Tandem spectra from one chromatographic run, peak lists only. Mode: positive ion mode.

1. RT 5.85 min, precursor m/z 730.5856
Mz = 184.073 | y = 999 / Mz = 651.537 | y = 435 / Mz = 577.520 | y = 330 / Mz = 714.512 | y = 171 / Mz = 573.489 | y = 167 / Mz = 185.077 | y = 69

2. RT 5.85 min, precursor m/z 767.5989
Mz = 578.522 | y = 999 / Mz = 744.557 | y = 147 / Mz = 750.539 | y = 117 / Mz = 577.520 | y = 115 / Mz = 730.556 | y = 91 / Mz = 184.074 | y = 27

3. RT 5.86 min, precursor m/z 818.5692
Mz = 806.573 | y = 999 / Mz = 818.567 | y = 923 / Mz = 184.074 | y = 293 / Mz = 219.174 | y = 71 / Mz = 220.177 | y = 34 / Mz = 689.403 | y = 30

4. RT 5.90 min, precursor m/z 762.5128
Mz = 756.555 | y = 999 / Mz = 184.074 | y = 482 / Mz = 762.515 | y = 233 / Mz = 621.488 | y = 136 / Mz = 577.516 | y = 99

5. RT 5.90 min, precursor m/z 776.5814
Mz = 756.556 | y = 999 / Mz = 776.580 | y = 581 / Mz = 762.515 | y = 445 / Mz = 621.487 | y = 424 / Mz = 577.523 | y = 289 / Mz = 184.073 | y = 257 / Mz = 762.594 | y = 212

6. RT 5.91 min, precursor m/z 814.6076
Mz = 782.572 | y = 999 / Mz = 629.542 | y = 886 / Mz = 184.074 | y = 197 / Mz = 628.540 | y = 157 / Mz = 756.555 | y = 152 / Mz = 673.518 | y = 134 / Mz = 627.534 | y = 112 / Mz = 342.308 | y = 44 / Mz = 341.307 | y = 31 / Mz = 343.312 | y = 25

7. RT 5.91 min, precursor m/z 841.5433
Mz = 629.544 | y = 999 / Mz = 814.551 | y = 927 / Mz = 841.553 | y = 718 / Mz = 700.529 | y = 318 / Mz = 782.574 | y = 313 / Mz = 628.538 | y = 222 / Mz = 652.539 | y = 200 / Mz = 673.515 | y = 173 / Mz = 627.533 | y = 164 / Mz = 756.554 | y = 96

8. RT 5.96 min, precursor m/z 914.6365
Mz = 880.586 | y = 999 / Mz = 856.583 | y = 485 / Mz = 695.503 | y = 141 / Mz = 184.074 | y = 112 / Mz = 880.510 | y = 79 / Mz = 729.578 | y = 57 / Mz = 822.607 | y = 36

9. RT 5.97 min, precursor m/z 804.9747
Mz = 734.562 | y = 999 / Mz = 597.489 | y = 162 / Mz = 738.507 | y = 133 / Mz = 746.511 | y = 127 / Mz = 184.074 | y = 56 / Mz = 385.273 | y = 47 / Mz = 738.580 | y = 29

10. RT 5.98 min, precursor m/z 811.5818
Mz = 734.557 | y = 999 / Mz = 811.588 | y = 727 / Mz = 597.489 | y = 146 / Mz = 738.510 | y = 137 / Mz = 184.074 | y = 122 / Mz = 746.507 | y = 100 / Mz = 185.076 | y = 56 / Mz = 385.277 | y = 48 / Mz = 746.549 | y = 44 / Mz = 186.079 | y = 43

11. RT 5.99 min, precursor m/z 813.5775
Mz = 628.539 | y = 999 / Mz = 627.536 | y = 319 / Mz = 341.306 | y = 91 / Mz = 342.309 | y = 54

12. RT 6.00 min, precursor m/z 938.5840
Mz = 753.580 | y = 999 / Mz = 938.589 | y = 934 / Mz = 822.602 | y = 929 / Mz = 628.539 | y = 339 / Mz = 813.547 | y = 233 / Mz = 928.582 | y = 161 / Mz = 807.580 | y = 67 / Mz = 184.073 | y = 59 / Mz = 627.538 | y = 41 / Mz = 806.568 | y = 30

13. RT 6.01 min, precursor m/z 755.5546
Mz = 705.591 | y = 999 / Mz = 184.073 | y = 175 / Mz = 695.460 | y = 90 / Mz = 571.467 | y = 85 / Mz = 549.489 | y = 36 / Mz = 696.462 | y = 33 / Mz = 146.981 | y = 29 / Mz = 572.475 | y = 26 / Mz = 566.520 | y = 25

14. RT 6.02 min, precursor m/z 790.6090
Mz = 705.592 | y = 999 / Mz = 732.552 | y = 710 / Mz = 754.535 | y = 631 / Mz = 755.542 | y = 456 / Mz = 649.514 | y = 287 / Mz = 184.073 | y = 219 / Mz = 605.540 | y = 217 / Mz = 695.463 | y = 101 / Mz = 571.471 | y = 77 / Mz = 696.478 | y = 58

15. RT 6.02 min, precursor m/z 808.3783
Mz = 184.073 | y = 999 / Mz = 185.076 | y = 335 / Mz = 186.078 | y = 174 / Mz = 806.572 | y = 132 / Mz = 806.002 | y = 96 / Mz = 125.000 | y = 56

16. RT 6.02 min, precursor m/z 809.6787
Mz = 184.073 | y = 999 / Mz = 185.076 | y = 409 / Mz = 186.078 | y = 269 / Mz = 806.998 | y = 69 / Mz = 187.081 | y = 34 / Mz = 125.000 | y = 30

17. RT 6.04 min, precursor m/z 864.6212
Mz = 723.535 | y = 999 / Mz = 806.570 | y = 876 / Mz = 184.074 | y = 94 / Mz = 828.556 | y = 52 / Mz = 844.530 | y = 39 / Mz = 385.275 | y = 37

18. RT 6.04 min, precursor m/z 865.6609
Mz = 724.537 | y = 999 / Mz = 807.572 | y = 726 / Mz = 723.536 | y = 223 / Mz = 806.571 | y = 145 / Mz = 184.073 | y = 88 / Mz = 385.274 | y = 25

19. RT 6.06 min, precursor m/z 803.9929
Mz = 184.074 | y = 999 / Mz = 783.570 | y = 551 / Mz = 784.572 | y = 443 / Mz = 621.480 | y = 423 / Mz = 745.475 | y = 252 / Mz = 219.174 | y = 244 / Mz = 782.560 | y = 193 / Mz = 220.178 | y = 130 / Mz = 783.614 | y = 104 / Mz = 621.515 | y = 92

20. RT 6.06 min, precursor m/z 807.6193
Mz = 184.073 | y = 999 / Mz = 185.075 | y = 360 / Mz = 805.001 | y = 235 / Mz = 125.000 | y = 85 / Mz = 184.857 | y = 68 / Mz = 184.964 | y = 49 / Mz = 497.343 | y = 42 / Mz = 496.340 | y = 37 / Mz = 86.098 | y = 35 / Mz = 624.505 | y = 31

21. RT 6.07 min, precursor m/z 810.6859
Mz = 807.574 | y = 999 / Mz = 184.073 | y = 994 / Mz = 185.076 | y = 364 / Mz = 186.078 | y = 241 / Mz = 625.517 | y = 147 / Mz = 187.080 | y = 49 / Mz = 807.999 | y = 39 / Mz = 125.000 | y = 33

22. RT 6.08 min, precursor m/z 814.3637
Mz = 673.519 | y = 999 / Mz = 629.544 | y = 179 / Mz = 810.585 | y = 69 / Mz = 628.539 | y = 30 / Mz = 627.535 | y = 21

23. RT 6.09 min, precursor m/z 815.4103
Mz = 674.523 | y = 999 / Mz = 673.521 | y = 232 / Mz = 630.551 | y = 115 / Mz = 629.545 | y = 52 / Mz = 806.572 | y = 46 / Mz = 807.570 | y = 31 / Mz = 628.536 | y = 23

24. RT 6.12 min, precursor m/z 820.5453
Mz = 184.074 | y = 999 / Mz = 782.574 | y = 968 / Mz = 820.554 | y = 625 / Mz = 385.275 | y = 182 / Mz = 125.001 | y = 49 / Mz = 496.344 | y = 44 / Mz = 338.309 | y = 33 / Mz = 761.449 | y = 28 / Mz = 526.334 | y = 25 / Mz = 478.335 | y = 25

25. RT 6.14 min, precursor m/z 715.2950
Mz = 682.565 | y = 999 / Mz = 264.270 | y = 846 / Mz = 520.509 | y = 580 / Mz = 700.578 | y = 466 / Mz = 502.504 | y = 192 / Mz = 683.486 | y = 141 / Mz = 282.281 | y = 107 / Mz = 184.074 | y = 82 / Mz = 252.272 | y = 75 / Mz = 538.531 | y = 72

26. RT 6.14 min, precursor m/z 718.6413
Mz = 184.074 | y = 999 / Mz = 185.077 | y = 376 / Mz = 700.586 | y = 135 / Mz = 716.307 | y = 63 / Mz = 125.001 | y = 47 / Mz = 682.568 | y = 41 / Mz = 520.513 | y = 21 / Mz = 86.098 | y = 20

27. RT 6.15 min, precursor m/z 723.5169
Mz = 720.556 | y = 999 / Mz = 184.074 | y = 747 / Mz = 185.077 | y = 38 / Mz = 186.078 | y = 30

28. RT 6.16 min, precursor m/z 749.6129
Mz = 749.614 | y = 999 / Mz = 739.574 | y = 802 / Mz = 720.551 | y = 597 / Mz = 184.074 | y = 528 / Mz = 723.562 | y = 356 / Mz = 680.499 | y = 218 / Mz = 556.507 | y = 157 / Mz = 608.511 | y = 26

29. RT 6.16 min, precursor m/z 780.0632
Mz = 749.613 | y = 999 / Mz = 651.532 | y = 331 / Mz = 739.572 | y = 330 / Mz = 184.074 | y = 274 / Mz = 721.481 | y = 257 / Mz = 720.555 | y = 252 / Mz = 597.487 | y = 206 / Mz = 723.560 | y = 136 / Mz = 591.534 | y = 109 / Mz = 680.499 | y = 101

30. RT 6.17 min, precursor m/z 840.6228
Mz = 782.572 | y = 999 / Mz = 699.538 | y = 351 / Mz = 780.555 | y = 261 / Mz = 184.074 | y = 138 / Mz = 655.558 | y = 88 / Mz = 749.613 | y = 44 / Mz = 651.537 | y = 40 / Mz = 721.479 | y = 38 / Mz = 597.489 | y = 28

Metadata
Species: Mus musculus
Method: QTOF positive mode
Material: retinal tissue
Sex: female
Time: 1 year old
Title: Metabolomics Workbench ST000681 - GNPS - Retinal tissue knockout to study efflux of cholesterol (AGCA1/G1 double KO - TY and LysM cre)
